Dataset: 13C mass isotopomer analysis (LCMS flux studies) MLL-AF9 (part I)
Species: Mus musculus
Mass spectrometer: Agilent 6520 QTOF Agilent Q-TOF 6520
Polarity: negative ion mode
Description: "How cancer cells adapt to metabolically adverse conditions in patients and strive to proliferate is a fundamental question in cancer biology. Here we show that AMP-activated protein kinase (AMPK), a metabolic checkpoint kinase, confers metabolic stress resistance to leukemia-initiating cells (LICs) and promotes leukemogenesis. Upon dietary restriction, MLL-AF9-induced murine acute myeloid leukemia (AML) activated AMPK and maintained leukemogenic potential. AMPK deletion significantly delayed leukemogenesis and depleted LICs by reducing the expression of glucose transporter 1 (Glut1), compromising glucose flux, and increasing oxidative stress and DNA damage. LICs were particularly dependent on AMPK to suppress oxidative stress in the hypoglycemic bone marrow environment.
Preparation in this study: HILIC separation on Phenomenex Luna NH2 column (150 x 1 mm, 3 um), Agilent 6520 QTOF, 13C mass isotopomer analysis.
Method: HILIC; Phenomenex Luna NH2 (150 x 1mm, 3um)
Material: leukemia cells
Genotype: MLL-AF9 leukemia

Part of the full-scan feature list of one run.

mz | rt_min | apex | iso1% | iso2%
401.322 | 1.99 | 3.2e3 | - | -
831.626 | 1.99 | 2.7e3 | - | -
793.585 | 1.99 | 2.0e3 | - | -
479.365 | 1.99 | 1.9e3 | - | -
540.322 | 1.99 | 1.4e3 | - | -
477.357 | 2.01 | 5.0e3 | 32 | -
533.397 | 2.01 | 4.5e3 | 48 | -
780.570 | 2.01 | 4.3e3 | 46 | -
311.294 | 2.01 | 3.2e3 | - | -
223.027 | 2.01 | 3.1e3 | - | -
729.422 | 2.01 | 2.4e3 | 57 | -
333.227 | 2.01 | 1.7e3 | - | -
509.356 | 2.01 | 1.7e3 | - | -
699.566 | 2.01 | 1.3e3 | - | -
775.620 | 2.01 | 1.2e3 | - | -
875.678 | 2.01 | 1.2e3 | - | -
796.566 | 2.03 | 5.0e3 | 58 | -
808.628 | 2.03 | 3.7e3 | - | -
843.652 | 2.03 | 3.3e3 | - | -
648.625 | 2.03 | 3.3e3 | - | -
794.561 | 2.03 | 3.1e3 | - | -
239.059 | 2.03 | 2.8e3 | - | -
798.579 | 2.03 | 2.7e3 | - | -
575.452 | 2.03 | 2.6e3 | - | -
574.495 | 2.03 | 2.1e3 | - | -
868.683 | 2.03 | 1.9e3 | - | -
795.594 | 2.03 | 1.9e3 | - | -
577.453 | 2.03 | 1.7e3 | - | -
614.360 | 2.03 | 1.7e3 | - | -
429.316 | 2.03 | 1.3e3 | - | -
576.481 | 2.03 | 1.3e3 | - | -
687.405 | 2.04 | 5.1e3 | 43 | 42
705.564 | 2.04 | 4.6e3 | - | -
673.532 | 2.04 | 4.2e3 | - | -
807.594 | 2.04 | 3.1e3 | - | -
793.307 | 2.04 | 3.0e3 | 62 | 34
757.609 | 2.04 | 2.4e3 | - | -
765.398 | 2.04 | 2.3e3 | 56 | -
755.569 | 2.04 | 2.3e3 | - | -
289.087 | 2.04 | 1.9e3 | - | -
772.595 | 2.04 | 1.8e3 | - | -
501.408 | 2.04 | 1.8e3 | - | -
227.199 | 2.04 | 1.5e3 | - | -
460.366 | 2.04 | 1.5e3 | - | -
466.307 | 2.04 | 1.4e3 | - | -
785.666 | 2.04 | 1.3e3 | - | -
134.893 | 2.06 | 4.9e3 | - | -
647.613 | 2.06 | 3.0e3 | - | -
754.574 | 2.06 | 2.8e3 | - | -
816.607 | 2.06 | 2.2e3 | 66 | -
809.618 | 2.06 | 1.5e3 | - | -
515.425 | 2.06 | 1.4e3 | - | -
515.339 | 2.06 | 1.3e3 | - | -
412.261 | 2.06 | 1.2e3 | - | -
746.610 | 2.06 | 1.2e3 | - | -
569.366 | 2.06 | 1.2e3 | - | -
379.261 | 2.08 | 5.0e3 | - | -
613.361 | 2.08 | 4.9e3 | - | -
790.596 | 2.08 | 4.8e3 | 56 | 71
825.592 | 2.08 | 2.8e3 | 55 | 68
834.621 | 2.08 | 2.7e3 | 66 | 60
639.517 | 2.08 | 2.3e3 | - | -
369.249 | 2.08 | 2.0e3 | - | -
566.551 | 2.08 | 1.7e3 | - | -
649.631 | 2.08 | 1.4e3 | - | -
599.365 | 2.09 | 3.8e3 | - | -
645.584 | 2.09 | 3.0e3 | - | -
165.040 | 2.09 | 2.4e3 | - | -
381.257 | 2.09 | 2.4e3 | - | -
634.552 | 2.09 | 2.4e3 | - | -
372.302 | 2.09 | 2.2e3 | - | -
289.083 | 2.09 | 2.0e3 | - | -
864.660 | 2.09 | 1.3e3 | - | -
739.554 | 2.09 | 1.2e3 | - | -
646.609 | 2.11 | 5.8e3 | - | -
435.322 | 2.11 | 5.2e3 | - | -
405.307 | 2.11 | 4.8e3 | - | -
612.554 | 2.11 | 4.1e3 | - | -
693.650 | 2.11 | 3.8e3 | - | -
637.505 | 2.11 | 3.0e3 | - | -
713.584 | 2.11 | 3.0e3 | - | -
769.618 | 2.11 | 2.4e3 | - | -
377.294 | 2.11 | 2.2e3 | - | -
136.891 | 2.11 | 1.8e3 | - | -
852.658 | 2.11 | 1.4e3 | - | -
613.542 | 2.13 | 2.4e3 | - | -
737.546 | 2.13 | 2.1e3 | - | -
620.592 | 2.13 | 1.7e3 | - | -
718.595 | 2.13 | 1.3e3 | - | -
673.547 | 2.14 | 2.5e3 | - | -
591.315 | 2.14 | 1.8e3 | - | -
375.276 | 2.14 | 1.8e3 | - | -
741.333 | 2.14 | 1.3e3 | - | -
313.082 | 2.16 | 2.0e3 | - | -
369.245 | 2.16 | 1.6e3 | - | -
741.612 | 2.18 | 2.5e3 | - | -
739.545 | 2.18 | 1.9e3 | - | -
715.433 | 2.19 | 4.5e3 | 42 | 48
739.336 | 2.19 | 4.1e3 | 51 | -
738.339 | 2.19 | 3.4e3 | - | -
694.635 | 2.19 | 3.0e3 | 63 | -
116.928 | 2.19 | 3.0e3 | - | -
211.132 | 2.19 | 2.8e3 | - | -
828.581 | 2.19 | 1.9e3 | - | -
128.034 | 2.19 | 1.8e3 | - | -
638.588 | 2.19 | 1.6e3 | - | -
600.368 | 2.19 | 1.5e3 | - | -
690.548 | 2.21 | 5.2e3 | - | -
805.984 | 2.21 | 4.6e3 | - | -
709.516 | 2.21 | 4.3e3 | - | -
769.629 | 2.21 | 2.9e3 | - | -
705.988 | 2.21 | 1.9e3 | - | -
855.978 | 2.21 | 1.8e3 | - | -
727.992 | 2.21 | 1.8e3 | - | -
705.552 | 2.23 | 5.6e3 | - | -
437.308 | 2.23 | 3.7e3 | - | -
755.548 | 2.23 | 3.4e3 | - | -
754.560 | 2.23 | 3.0e3 | - | -
738.551 | 2.23 | 1.7e3 | - | -
676.585 | 2.23 | 1.6e3 | - | -
696.622 | 2.23 | 1.6e3 | - | -
719.599 | 2.23 | 1.5e3 | - | -
424.791 | 2.24 | 3.8e3 | - | -
645.560 | 2.24 | 3.3e3 | - | -
392.828 | 2.24 | 2.8e3 | - | -
426.791 | 2.24 | 2.7e3 | - | -
675.550 | 2.24 | 1.9e3 | - | -
515.280 | 2.24 | 1.8e3 | - | -
551.353 | 2.24 | 1.7e3 | - | -
591.170 | 2.24 | 1.5e3 | - | -
698.602 | 2.24 | 1.4e3 | - | -
471.112 | 2.24 | 1.4e3 | - | -
623.404 | 2.24 | 1.4e3 | - | -
699.595 | 2.24 | 1.3e3 | - | -
737.336 | 2.26 | 5.5e3 | - | -
397.091 | 2.26 | 5.1e3 | 28 | -
390.828 | 2.26 | 4.6e3 | - | -
640.574 | 2.26 | 4.5e3 | - | -
616.551 | 2.26 | 4.3e3 | - | -
695.171 | 2.26 | 4.1e3 | 66 | 67
745.622 | 2.26 | 3.1e3 | - | -
422.793 | 2.26 | 3.1e3 | - | -
426.786 | 2.26 | 2.9e3 | - | -
469.117 | 2.26 | 2.9e3 | - | -
749.600 | 2.26 | 2.7e3 | - | -
717.590 | 2.26 | 2.6e3 | - | -
589.168 | 2.26 | 2.5e3 | - | -
575.115 | 2.26 | 2.5e3 | - | -
455.059 | 2.26 | 2.4e3 | - | -
744.603 | 2.26 | 2.3e3 | - | -
747.628 | 2.26 | 2.1e3 | - | -
731.570 | 2.26 | 1.8e3 | - | -
577.123 | 2.26 | 1.8e3 | - | -
747.375 | 2.26 | 1.7e3 | - | -
433.138 | 2.26 | 1.7e3 | - | -
772.625 | 2.26 | 1.6e3 | - | -
581.389 | 2.26 | 1.4e3 | - | -
553.192 | 2.26 | 1.4e3 | - | -
775.622 | 2.26 | 1.3e3 | - | -
588.468 | 2.26 | 1.2e3 | - | -
835.637 | 2.26 | 1.2e3 | 76 | 76
354.861 | 2.26 | 1.2e3 | - | -
710.604 | 2.28 | 5.3e3 | - | -
388.830 | 2.28 | 4.5e3 | - | -
752.568 | 2.28 | 3.6e3 | - | -
589.484 | 2.28 | 3.3e3 | - | -
463.350 | 2.28 | 3.0e3 | - | -
771.638 | 2.28 | 2.6e3 | - | -
455.314 | 2.28 | 2.4e3 | - | -
121.030 | 2.28 | 2.3e3 | - | -
773.636 | 2.28 | 1.9e3 | - | -
829.563 | 2.28 | 1.7e3 | - | -
455.321 | 2.29 | 3.0e3 | - | -
454.328 | 2.29 | 2.5e3 | - | -
593.133 | 2.29 | 2.5e3 | - | -
419.088 | 2.29 | 2.0e3 | - | -
249.158 | 2.29 | 1.8e3 | - | -
719.214 | 2.29 | 1.6e3 | - | -
311.112 | 2.29 | 1.2e3 | - | -
659.197 | 2.31 | 4.9e3 | 62 | -
713.186 | 2.31 | 4.3e3 | 50 | 64
502.096 | 2.31 | 4.1e3 | - | -
211.079 | 2.31 | 4.0e3 | - | -
369.240 | 2.31 | 3.4e3 | - | -
313.095 | 2.31 | 3.1e3 | - | -
93.034 | 2.31 | 3.0e3 | - | -
400.052 | 2.31 | 3.0e3 | - | -
580.079 | 2.31 | 2.9e3 | - | -
326.035 | 2.31 | 2.6e3 | - | -
483.305 | 2.31 | 1.6e3 | - | -
247.047 | 2.31 | 1.4e3 | - | -
281.249 | 2.33 | 4.0e3 | - | -
236.179 | 2.33 | 3.9e3 | - | -
1052.655 | 2.33 | 3.6e3 | - | -
539.143 | 2.33 | 2.6e3 | - | -
626.355 | 2.33 | 2.4e3 | - | -
894.944 | 2.33 | 2.4e3 | - | -
253.216 | 2.33 | 2.2e3 | - | -
372.161 | 2.33 | 2.1e3 | - | -
125.035 | 2.33 | 2.1e3 | - | -
